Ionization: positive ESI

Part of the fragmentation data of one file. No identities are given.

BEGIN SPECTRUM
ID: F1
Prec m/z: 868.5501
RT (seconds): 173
# m/z	RelativeIntensity
284.1827	0.01
567.3637	0.01
768.5579	0.01
865.7729	0.01
865.8307	0.01
868.5529	1.00
END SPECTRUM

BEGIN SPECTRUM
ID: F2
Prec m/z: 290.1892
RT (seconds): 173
# m/z	RelativeIntensity
44.0502	0.14
81.0727	0.14
84.0808	0.19
85.0651	0.09
102.0903	0.47
123.1160	0.86
143.0931	0.09
145.0512	0.32
202.1076	1.00
227.1431	0.16
END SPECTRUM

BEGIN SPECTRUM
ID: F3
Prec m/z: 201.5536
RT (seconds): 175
# m/z	RelativeIntensity
44.0484	0.07
57.0691	0.04
62.0598	0.23
81.0653	0.03
84.0797	0.07
85.0639	0.11
102.0891	1.00
123.1131	0.04
END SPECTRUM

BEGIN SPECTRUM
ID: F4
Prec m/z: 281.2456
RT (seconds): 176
# m/z	RelativeIntensity
57.0713	0.21
69.0686	0.08
73.0471	0.13
94.0370	0.08
95.0928	0.08
149.0230	0.31
150.0281	0.92
151.0315	1.00
205.0399	0.08
248.9842	0.08
END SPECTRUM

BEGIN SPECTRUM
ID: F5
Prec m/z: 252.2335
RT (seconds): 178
# m/z	RelativeIntensity
43.0174	0.13
59.0474	0.13
80.0468	0.13
87.0378	0.13
101.0585	0.27
122.0881	0.13
149.0025	0.13
159.0654	0.27
193.0447	0.27
196.0636	1.00
END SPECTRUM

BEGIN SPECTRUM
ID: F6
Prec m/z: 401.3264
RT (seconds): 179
# m/z	RelativeIntensity
81.0678	1.00
87.0418	1.00
95.0846	1.00
107.0823	1.00
121.0997	1.00
154.0877	1.00
283.0461	1.00
303.2776	1.00
329.2760	1.00
347.2796	1.00
END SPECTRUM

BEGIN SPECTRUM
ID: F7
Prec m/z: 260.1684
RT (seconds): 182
# m/z	RelativeIntensity
55.0516	0.58
58.9946	0.37
67.0551	0.25
69.0675	0.25
81.0703	1.00
83.0858	0.20
87.0260	0.20
95.0846	0.20
101.0416	0.20
156.1719	0.30
END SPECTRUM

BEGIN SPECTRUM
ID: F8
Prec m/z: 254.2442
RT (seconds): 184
# m/z	RelativeIntensity
41.0379	0.48
45.0332	0.48
59.0464	0.48
59.0485	0.73
67.0540	1.00
73.0268	0.48
81.0704	0.73
87.0444	0.73
95.0860	0.48
107.0708	0.48
END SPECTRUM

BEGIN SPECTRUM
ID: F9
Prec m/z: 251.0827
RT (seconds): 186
# m/z	RelativeIntensity
146.0599	0.30
149.0040	0.05
159.0687	0.43
164.0141	0.04
164.0536	0.11
180.0492	0.06
192.0459	1.00
196.9659	0.09
209.0744	0.05
223.9769	0.13
END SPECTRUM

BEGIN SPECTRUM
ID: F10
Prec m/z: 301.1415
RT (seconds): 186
# m/z	RelativeIntensity
72.0429	0.42
83.0826	0.50
109.1014	0.42
111.0559	0.50
115.0528	0.42
124.1152	0.50
136.0535	0.50
222.1163	1.00
223.9472	0.50
284.2930	0.50
END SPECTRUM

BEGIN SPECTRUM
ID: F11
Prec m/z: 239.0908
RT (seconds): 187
# m/z	RelativeIntensity
41.0396	0.67
45.0322	0.67
57.0701	0.67
59.0474	0.67
69.0674	0.67
81.0677	0.67
87.0430	0.67
95.0845	1.00
99.0757	0.67
105.0367	0.67
END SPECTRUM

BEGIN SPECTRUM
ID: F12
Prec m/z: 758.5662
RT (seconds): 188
# m/z	RelativeIntensity
184.0730	1.00
758.5675	0.76
END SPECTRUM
